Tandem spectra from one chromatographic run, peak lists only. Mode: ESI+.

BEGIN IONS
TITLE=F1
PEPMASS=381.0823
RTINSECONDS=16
116.068 1
145.029 1
148.077 1
191.033 1
219.028 1
241.164 1
300.071 1
379.079 1
379.143 13
381.082 100
END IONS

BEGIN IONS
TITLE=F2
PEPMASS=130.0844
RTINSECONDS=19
84.040 5
84.077 14
85.078 3
86.090 1
130.084 100
END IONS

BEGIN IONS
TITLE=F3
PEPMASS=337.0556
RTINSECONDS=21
98.982 8
106.034 8
116.072 12
156.100 8
174.113 46
192.105 8
195.118 8
211.015 11
335.133 17
337.057 100
END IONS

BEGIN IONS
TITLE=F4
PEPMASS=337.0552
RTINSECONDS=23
97.024 11
156.102 11
172.083 12
174.113 21
203.057 12
203.115 12
229.142 11
265.043 10
335.140 13
337.056 100
END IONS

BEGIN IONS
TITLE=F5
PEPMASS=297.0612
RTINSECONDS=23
105.029 100
106.034 8
123.040 15
140.000 5
165.056 5
206.020 7
213.041 6
219.008 5
263.078 6
297.060 18
END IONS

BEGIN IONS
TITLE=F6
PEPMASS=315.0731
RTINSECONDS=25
105.029 100
106.036 6
117.051 6
121.063 19
147.025 12
149.059 9
215.025 6
251.058 8
269.136 7
297.062 13
END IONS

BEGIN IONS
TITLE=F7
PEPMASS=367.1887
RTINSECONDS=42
160.073 23
161.084 2
187.096 3
205.142 3
273.897 2
322.038 3
322.134 8
351.019 3
365.113 3
367.190 100
END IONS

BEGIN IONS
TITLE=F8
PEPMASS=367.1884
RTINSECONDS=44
82.067 3
150.958 4
160.072 6
301.067 3
303.071 3
322.122 11
323.118 3
365.108 8
365.169 3
367.190 100
END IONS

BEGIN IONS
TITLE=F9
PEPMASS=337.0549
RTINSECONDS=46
105.029 6
122.055 6
138.052 6
173.106 7
176.938 7
235.032 9
314.392 7
320.040 6
335.127 15
337.057 100
END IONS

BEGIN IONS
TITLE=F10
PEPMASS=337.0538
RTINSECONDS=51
84.080 5
160.062 4
177.054 4
181.983 5
185.979 5
186.045 5
236.972 4
297.082 5
335.133 44
337.053 100
END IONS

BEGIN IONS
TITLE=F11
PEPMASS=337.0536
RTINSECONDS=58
105.030 5
125.133 7
131.080 11
208.989 6
215.117 7
221.058 8
228.044 12
233.130 6
319.057 6
337.056 100
END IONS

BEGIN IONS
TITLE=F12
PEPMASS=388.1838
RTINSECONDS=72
118.044 5
141.054 5
145.028 29
177.054 100
178.057 11
209.102 19
282.084 6
334.086 5
386.109 6
388.185 5
END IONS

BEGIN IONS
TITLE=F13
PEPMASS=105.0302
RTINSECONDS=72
77.036 10
103.051 5
105.030 100
END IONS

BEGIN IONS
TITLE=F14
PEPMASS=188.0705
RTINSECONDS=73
98.987 12
118.064 13
132.083 9
141.063 12
143.070 14
144.078 15
146.057 49
147.062 15
153.955 12
188.072 100
END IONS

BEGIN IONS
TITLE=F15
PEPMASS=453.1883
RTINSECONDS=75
145.049 5
160.074 23
173.059 5
177.055 10
202.083 5
254.997 6
266.092 5
287.115 5
337.051 6
453.191 100
END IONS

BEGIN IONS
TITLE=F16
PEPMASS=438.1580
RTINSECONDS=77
130.046 16
160.073 27
177.051 17
188.065 17
189.032 25
245.105 18
274.077 17
275.110 100
379.156 24
393.654 16
END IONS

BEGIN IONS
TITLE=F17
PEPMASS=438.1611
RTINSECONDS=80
189.032 31
197.014 10
215.050 16
233.058 20
275.082 12
275.111 100
276.129 10
362.113 13
379.156 14
438.156 60
END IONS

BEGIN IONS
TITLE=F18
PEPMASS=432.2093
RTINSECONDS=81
104.077 17
105.031 15
123.078 15
145.041 20
147.072 16
217.082 18
223.095 15
253.127 100
265.076 13
432.214 51
END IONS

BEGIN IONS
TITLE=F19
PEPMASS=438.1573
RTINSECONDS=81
85.007 37
130.049 25
189.032 64
215.052 30
233.060 51
287.075 19
291.102 26
362.104 72
363.113 18
438.160 100
END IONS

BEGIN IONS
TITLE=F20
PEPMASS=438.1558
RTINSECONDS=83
127.056 14
158.024 15
177.030 19
189.031 60
215.059 40
233.060 53
248.988 15
269.059 14
362.096 58
438.153 100
END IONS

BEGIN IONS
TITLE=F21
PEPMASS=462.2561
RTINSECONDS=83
86.093 4
89.053 6
133.083 12
177.111 5
267.086 4
283.176 100
284.181 21
381.176 8
445.242 4
462.253 18
END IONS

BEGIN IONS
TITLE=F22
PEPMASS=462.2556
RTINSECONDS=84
89.056 15
127.037 3
133.083 14
177.049 2
265.142 2
283.176 100
284.179 6
460.182 3
462.260 15
END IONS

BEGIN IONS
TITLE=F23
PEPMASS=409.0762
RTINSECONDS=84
162.052 12
177.054 64
178.065 9
199.037 27
233.027 41
254.999 15
259.114 13
351.200 9
407.182 12
409.078 100
END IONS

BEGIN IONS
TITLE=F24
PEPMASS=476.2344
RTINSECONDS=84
89.057 10
133.087 17
163.097 10
177.046 8
177.111 14
209.101 9
297.156 100
298.156 16
299.159 10
476.238 54
END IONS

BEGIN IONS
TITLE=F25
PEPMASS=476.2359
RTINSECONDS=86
89.056 6
103.035 18
131.068 5
133.084 7
177.116 5
251.150 7
297.156 100
298.157 10
319.138 7
476.232 28
END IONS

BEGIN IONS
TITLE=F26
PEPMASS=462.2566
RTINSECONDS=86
89.053 4
105.031 3
133.083 7
156.038 3
177.108 3
265.145 3
283.176 100
284.180 11
300.133 3
460.189 2
END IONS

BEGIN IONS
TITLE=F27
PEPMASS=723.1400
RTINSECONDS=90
145.030 9
177.052 45
178.057 18
199.041 16
233.028 30
259.111 15
337.052 29
406.174 10
409.073 100
410.080 38
END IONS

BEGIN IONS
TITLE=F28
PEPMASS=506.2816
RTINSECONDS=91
85.025 5
87.041 5
89.057 19
133.084 22
177.055 6
239.151 11
327.202 100
328.206 13
329.206 5
506.279 30
END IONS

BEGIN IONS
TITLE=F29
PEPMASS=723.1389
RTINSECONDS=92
177.054 52
178.059 30
233.027 51
259.112 20
261.088 17
337.058 36
338.067 19
406.158 18
409.074 100
410.075 28
END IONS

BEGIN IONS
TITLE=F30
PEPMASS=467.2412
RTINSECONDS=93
85.027 5
117.062 5
153.053 5
160.072 19
164.071 5
178.083 5
303.129 5
464.194 5
465.201 8
467.236 100
END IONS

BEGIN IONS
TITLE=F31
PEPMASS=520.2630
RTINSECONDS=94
89.055 7
103.036 16
133.081 9
147.069 3
177.110 10
235.115 4
341.182 100
342.180 11
363.167 6
520.262 49
END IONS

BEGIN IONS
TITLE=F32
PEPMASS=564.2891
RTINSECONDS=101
103.036 26
133.085 20
177.052 17
291.037 12
385.213 100
385.254 8
386.213 22
391.082 7
407.182 12
564.287 80
END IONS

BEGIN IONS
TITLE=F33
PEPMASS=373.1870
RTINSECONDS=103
95.051 5
134.993 6
135.113 5
161.059 5
191.088 6
195.072 9
211.089 6
371.162 11
371.188 7
373.186 100
END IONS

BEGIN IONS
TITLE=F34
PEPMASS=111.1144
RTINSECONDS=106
83.077 19
96.007 11
99.010 12
99.035 12
111.113 100
END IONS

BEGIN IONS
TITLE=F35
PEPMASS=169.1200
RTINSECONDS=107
84.949 10
109.099 7
130.006 8
133.084 11
137.015 9
153.093 19
158.048 14
169.119 100
END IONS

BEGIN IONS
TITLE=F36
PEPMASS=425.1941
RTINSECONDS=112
147.090 16
263.163 6
281.151 9
287.050 6
323.144 9
337.080 6
363.188 13
365.156 7
423.173 8
425.192 100
END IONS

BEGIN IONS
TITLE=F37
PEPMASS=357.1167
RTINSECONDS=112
103.035 22
103.069 14
147.066 25
235.113 15
267.107 12
287.043 18
313.125 18
321.166 13
342.224 16
357.120 100
END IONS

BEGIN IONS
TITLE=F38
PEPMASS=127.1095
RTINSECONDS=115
81.063 9
83.081 10
84.934 5
99.000 8
109.099 46
110.101 13
127.109 100
END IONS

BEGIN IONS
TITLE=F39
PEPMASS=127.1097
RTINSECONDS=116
81.065 10
88.012 8
99.052 12
109.098 59
127.109 100
END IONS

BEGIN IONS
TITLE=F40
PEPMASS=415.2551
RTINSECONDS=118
89.055 41
133.083 69
134.084 14
145.048 15
150.100 19
177.109 55
229.125 15
231.050 17
413.179 18
415.258 100
END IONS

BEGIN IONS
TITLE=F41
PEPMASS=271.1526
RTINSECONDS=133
145.047 4
147.078 9
173.046 5
188.145 4
201.076 4
225.176 4
247.085 13
248.068 4
252.086 5
271.155 100
END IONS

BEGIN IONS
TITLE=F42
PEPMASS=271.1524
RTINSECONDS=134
126.090 4
166.077 3
182.051 3
189.040 5
216.104 4
219.089 8
244.059 3
247.089 12
262.997 4
271.153 100
END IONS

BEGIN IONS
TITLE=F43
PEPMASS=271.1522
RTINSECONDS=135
109.029 3
157.085 2
161.999 2
163.023 2
195.006 2
196.087 3
225.161 3
247.084 2
254.169 2
271.152 100
END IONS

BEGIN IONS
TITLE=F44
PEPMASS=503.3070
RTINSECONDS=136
89.057 61
133.085 100
175.092 25
177.054 25
177.110 77
219.171 24
221.139 28
326.139 46
459.277 24
501.232 37
END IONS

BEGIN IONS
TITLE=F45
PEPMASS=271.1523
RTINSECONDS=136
145.016 2
158.994 2
174.972 2
193.229 3
229.078 2
241.067 2
247.076 2
249.076 2
252.097 3
271.152 100
END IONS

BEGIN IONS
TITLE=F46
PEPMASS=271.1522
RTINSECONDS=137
159.119 1
167.108 1
168.078 2
176.961 2
185.087 2
245.005 1
246.040 2
260.091 2
261.098 2
271.151 100
END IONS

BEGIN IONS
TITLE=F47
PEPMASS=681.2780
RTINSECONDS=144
140.072 15
259.112 27
260.103 12
301.118 100
313.119 12
319.128 70
320.131 17
337.138 90
338.142 22
681.269 15
END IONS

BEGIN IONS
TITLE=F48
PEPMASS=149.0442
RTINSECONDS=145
91.055 53
93.069 39
127.008 41
149.041 100
END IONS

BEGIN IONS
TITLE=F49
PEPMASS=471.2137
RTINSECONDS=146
85.025 5
160.074 14
177.051 6
225.056 5
225.157 6
325.080 5
377.055 9
388.105 7
469.173 6
471.215 100
END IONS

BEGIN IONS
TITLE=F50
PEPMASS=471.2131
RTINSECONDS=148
85.023 10
127.038 13
147.099 11
159.122 10
209.150 8
213.055 8
272.100 8
325.080 8
469.248 17
471.216 100
END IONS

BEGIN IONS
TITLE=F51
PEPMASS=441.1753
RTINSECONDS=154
287.037 3
289.056 8
315.160 3
356.171 3
397.188 14
423.172 4
423.398 3
439.089 3
439.140 2
441.177 100
END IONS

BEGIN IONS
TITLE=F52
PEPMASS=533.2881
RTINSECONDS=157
147.114 2
160.078 5
165.088 2
206.049 3
339.254 2
385.129 3
470.223 2
516.190 2
517.323 5
533.288 100
END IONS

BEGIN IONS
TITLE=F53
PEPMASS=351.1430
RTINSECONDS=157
126.999 17
177.048 7
247.133 100
248.137 9
265.144 13
272.077 12
285.230 6
309.766 8
314.342 6
351.146 64
END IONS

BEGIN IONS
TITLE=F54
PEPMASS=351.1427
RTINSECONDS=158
126.998 23
175.042 6
205.121 6
247.130 87
265.139 9
265.163 6
266.150 11
271.060 15
272.083 7
351.140 100
END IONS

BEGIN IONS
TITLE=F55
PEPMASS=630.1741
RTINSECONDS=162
129.052 9
147.063 11
153.018 15
177.053 9
303.087 100
304.091 17
449.146 16
465.140 27
611.202 8
627.358 12
END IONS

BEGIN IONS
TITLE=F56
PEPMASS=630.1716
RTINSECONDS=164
147.062 14
153.016 11
177.054 12
301.071 13
303.087 100
304.091 20
449.146 20
465.145 16
476.115 24
627.362 14
END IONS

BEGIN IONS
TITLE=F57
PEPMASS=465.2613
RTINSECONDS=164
97.029 8
146.033 8
153.017 21
160.074 16
177.054 12
301.074 11
303.087 63
304.092 17
420.207 15
465.264 100
END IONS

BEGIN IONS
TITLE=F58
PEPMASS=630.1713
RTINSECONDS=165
129.052 16
153.019 12
303.088 100
304.090 16
449.145 24
465.142 28
476.116 29
477.120 10
627.356 12
630.172 22
END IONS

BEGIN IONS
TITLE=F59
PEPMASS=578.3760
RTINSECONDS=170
89.055 13
133.083 43
145.103 18
177.051 18
271.059 35
301.146 13
561.357 27
561.400 14
562.341 20
578.379 100
END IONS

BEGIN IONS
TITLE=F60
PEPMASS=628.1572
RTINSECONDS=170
207.060 42
301.069 68
303.086 100
304.091 32
305.248 50
317.067 33
318.067 31
323.265 35
331.101 28
342.279 31
END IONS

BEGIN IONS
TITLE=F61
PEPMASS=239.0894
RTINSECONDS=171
99.074 5
150.967 5
159.130 4
194.163 7
205.118 3
239.089 100
END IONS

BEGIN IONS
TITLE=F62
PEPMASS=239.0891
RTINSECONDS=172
100.044 7
105.026 7
131.085 10
133.110 7
162.020 9
163.077 9
203.105 5
239.090 100
END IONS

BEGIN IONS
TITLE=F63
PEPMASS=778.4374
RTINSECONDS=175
87.039 7
147.043 11
329.205 8
334.188 8
351.211 8
480.245 8
579.255 8
750.443 10
762.409 11
778.439 100
END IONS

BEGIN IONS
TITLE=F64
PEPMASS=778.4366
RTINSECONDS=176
175.034 7
192.113 6
197.110 7
237.135 6
309.193 11
593.369 6
761.409 9
762.414 11
776.451 6
778.437 100
END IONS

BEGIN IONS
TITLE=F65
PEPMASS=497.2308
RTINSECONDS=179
160.079 14
166.044 12
177.054 12
205.139 10
299.262 13
315.135 9
411.200 10
413.213 11
451.160 12
497.230 100
END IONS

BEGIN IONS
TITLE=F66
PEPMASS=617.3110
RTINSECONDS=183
125.057 10
160.074 10
205.127 17
274.066 9
419.290 9
421.051 15
435.182 8
598.261 9
615.252 12
617.309 100
END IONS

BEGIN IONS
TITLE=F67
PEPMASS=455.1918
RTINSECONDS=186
107.085 3
163.072 4
209.152 6
351.141 7
357.094 3
369.154 71
370.159 6
409.158 3
436.100 3
455.193 100
END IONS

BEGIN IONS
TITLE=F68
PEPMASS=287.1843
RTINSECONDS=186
97.103 10
109.023 8
123.110 10
184.055 9
209.055 10
217.075 9
219.052 13
227.064 9
247.129 10
287.186 100
END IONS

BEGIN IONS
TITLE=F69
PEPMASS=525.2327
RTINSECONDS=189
177.054 9
229.149 15
271.237 11
289.052 14
325.278 9
327.290 11
481.244 15
523.213 13
523.296 15
525.235 100
END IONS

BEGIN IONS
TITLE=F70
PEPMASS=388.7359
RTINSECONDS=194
89.055 99
103.073 97
133.084 100
151.096 42
155.098 52
177.112 68
265.163 33
345.156 37
370.087 35
380.222 49
END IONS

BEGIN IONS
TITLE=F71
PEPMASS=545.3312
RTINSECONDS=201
177.115 8
235.176 9
297.063 10
367.250 11
378.096 8
431.195 13
498.504 9
543.241 9
543.313 41
545.328 100
END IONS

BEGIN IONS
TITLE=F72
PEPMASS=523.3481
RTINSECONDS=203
123.115 29
135.114 34
149.131 65
177.057 35
249.063 44
289.259 34
307.267 100
308.267 33
325.277 43
481.248 38
END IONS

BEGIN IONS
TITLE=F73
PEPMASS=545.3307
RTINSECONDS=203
161.114 12
175.040 16
177.050 14
203.051 13
233.113 25
248.162 14
313.062 13
365.276 12
543.311 100
545.331 86
END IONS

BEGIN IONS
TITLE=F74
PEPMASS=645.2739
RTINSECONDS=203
127.034 6
250.109 7
283.179 5
331.128 6
365.113 10
484.229 7
524.208 6
566.211 6
632.265 5
645.276 100
END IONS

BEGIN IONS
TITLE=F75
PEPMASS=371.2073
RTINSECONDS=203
85.022 9
119.081 6
159.003 10
171.053 6
175.042 8
207.074 9
236.118 8
257.151 6
295.149 7
371.206 100
END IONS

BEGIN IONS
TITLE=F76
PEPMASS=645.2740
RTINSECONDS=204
199.094 3
281.173 6
303.124 4
331.127 3
332.161 2
365.095 3
483.221 11
629.241 3
643.304 5
645.275 100
END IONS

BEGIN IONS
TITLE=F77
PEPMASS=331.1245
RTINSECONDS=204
101.026 13
123.112 11
133.097 20
143.087 12
150.045 14
177.005 11
191.020 20
250.099 28
297.077 14
331.124 100
END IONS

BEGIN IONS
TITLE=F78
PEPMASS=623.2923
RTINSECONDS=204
105.068 3
121.100 4
147.116 4
161.133 3
171.114 4
207.141 13
281.177 100
282.181 21
299.188 4
621.309 4
END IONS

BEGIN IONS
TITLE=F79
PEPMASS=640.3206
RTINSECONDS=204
189.129 6
250.098 6
281.175 100
282.181 31
299.180 7
300.185 6
316.060 19
331.082 39
331.122 7
483.217 13
END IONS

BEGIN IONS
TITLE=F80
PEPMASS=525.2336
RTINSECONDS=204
119.082 14
147.114 16
151.148 14
223.137 13
289.249 14
291.269 15
307.267 19
523.193 19
523.299 54
525.233 100
END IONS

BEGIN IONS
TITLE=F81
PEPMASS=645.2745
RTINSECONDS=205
250.100 9
281.175 10
331.128 7
343.152 6
365.121 6
434.188 6
483.216 12
484.223 8
643.221 7
645.275 100
END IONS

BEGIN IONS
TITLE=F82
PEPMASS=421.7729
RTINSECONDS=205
89.056 94
133.083 100
147.103 47
177.112 31
199.128 22
206.128 35
207.133 19
225.033 23
243.157 18
251.049 19
END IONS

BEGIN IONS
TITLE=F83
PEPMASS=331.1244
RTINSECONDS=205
79.047 11
178.072 12
183.044 12
190.825 35
241.092 9
250.100 56
299.116 9
303.106 9
328.118 9
331.129 100
END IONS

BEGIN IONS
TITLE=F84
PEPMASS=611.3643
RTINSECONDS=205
123.114 22
149.130 27
163.146 24
165.126 27
289.251 25
291.266 45
309.283 46
327.294 100
328.292 38
345.305 22
END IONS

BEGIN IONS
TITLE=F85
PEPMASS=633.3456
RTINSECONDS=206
121.099 8
177.054 8
289.057 20
331.078 10
365.267 8
383.271 10
498.201 7
587.340 33
631.331 100
633.346 23
END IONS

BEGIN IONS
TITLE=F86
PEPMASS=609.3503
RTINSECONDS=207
123.116 26
153.126 22
289.253 64
290.255 24
307.266 100
308.277 18
309.279 20
325.278 35
327.289 36
607.276 43
END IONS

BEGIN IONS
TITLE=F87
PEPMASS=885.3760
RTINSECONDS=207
146.057 14
157.097 18
162.051 8
164.067 9
217.127 9
243.115 13
307.125 12
330.148 16
355.121 11
885.378 100
END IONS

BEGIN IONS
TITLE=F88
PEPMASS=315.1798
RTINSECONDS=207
105.031 12
127.039 8
151.027 6
187.084 8
192.028 7
195.020 6
211.080 7
211.751 10
271.231 7
315.179 100
END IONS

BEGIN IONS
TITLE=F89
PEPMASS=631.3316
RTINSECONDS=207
121.097 12
181.048 11
289.053 26
308.258 17
345.303 11
365.274 15
383.284 13
587.344 12
629.313 34
631.328 100
END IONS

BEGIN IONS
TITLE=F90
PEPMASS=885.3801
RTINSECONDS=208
89.056 5
146.058 10
157.093 13
162.057 5
185.091 6
261.115 5
330.148 13
701.313 7
882.392 5
885.383 100
END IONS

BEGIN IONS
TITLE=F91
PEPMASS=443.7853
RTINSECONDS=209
89.055 64
103.073 57
109.100 24
133.085 100
144.075 25
177.111 71
191.125 26
265.166 24
279.149 44
441.081 27
END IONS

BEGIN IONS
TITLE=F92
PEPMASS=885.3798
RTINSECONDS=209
146.057 25
185.096 12
230.094 14
239.080 14
261.123 17
395.160 16
427.232 13
616.275 12
883.516 12
885.381 100
END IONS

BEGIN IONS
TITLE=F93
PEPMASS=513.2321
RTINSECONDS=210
109.902 10
121.100 14
291.086 8
341.114 8
351.145 9
451.236 16
453.237 10
468.229 8
511.221 23
513.235 100
END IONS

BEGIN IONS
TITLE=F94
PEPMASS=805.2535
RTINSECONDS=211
129.054 29
149.059 45
153.019 33
153.054 41
179.034 25
311.097 50
435.163 22
479.132 38
497.148 100
498.154 59
END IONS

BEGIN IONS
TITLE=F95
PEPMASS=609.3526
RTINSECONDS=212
81.066 43
95.081 29
137.132 26
149.133 28
277.254 27
303.084 61
307.261 100
308.270 42
323.267 29
325.276 63
END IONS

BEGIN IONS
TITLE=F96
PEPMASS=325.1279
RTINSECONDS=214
121.095 8
137.130 8
166.072 7
175.139 7
177.005 10
221.007 8
237.026 7
241.130 8
300.133 17
325.126 100
END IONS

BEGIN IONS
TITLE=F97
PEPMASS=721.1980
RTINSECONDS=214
147.041 16
170.136 6
175.039 34
177.055 7
179.068 5
207.065 100
208.068 14
316.062 10
377.174 5
413.192 5
END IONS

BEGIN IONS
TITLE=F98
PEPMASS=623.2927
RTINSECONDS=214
207.135 13
281.174 100
282.179 17
289.256 6
299.187 23
300.190 6
307.265 10
323.262 6
376.669 6
443.227 6
END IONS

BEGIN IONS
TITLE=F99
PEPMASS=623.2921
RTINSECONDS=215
139.109 6
189.123 9
207.140 17
281.176 100
282.180 14
299.187 29
300.194 12
305.241 7
323.268 6
376.670 16
END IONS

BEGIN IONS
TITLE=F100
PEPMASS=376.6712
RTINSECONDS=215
190.092 3
196.062 4
222.081 3
252.117 4
279.099 4
340.666 5
354.656 22
355.162 18
362.679 4
376.670 100
END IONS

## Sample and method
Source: Citrus sinensis
Acquired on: maXis 4G
Material: leaf
Extract: ethanol (100%)
Study: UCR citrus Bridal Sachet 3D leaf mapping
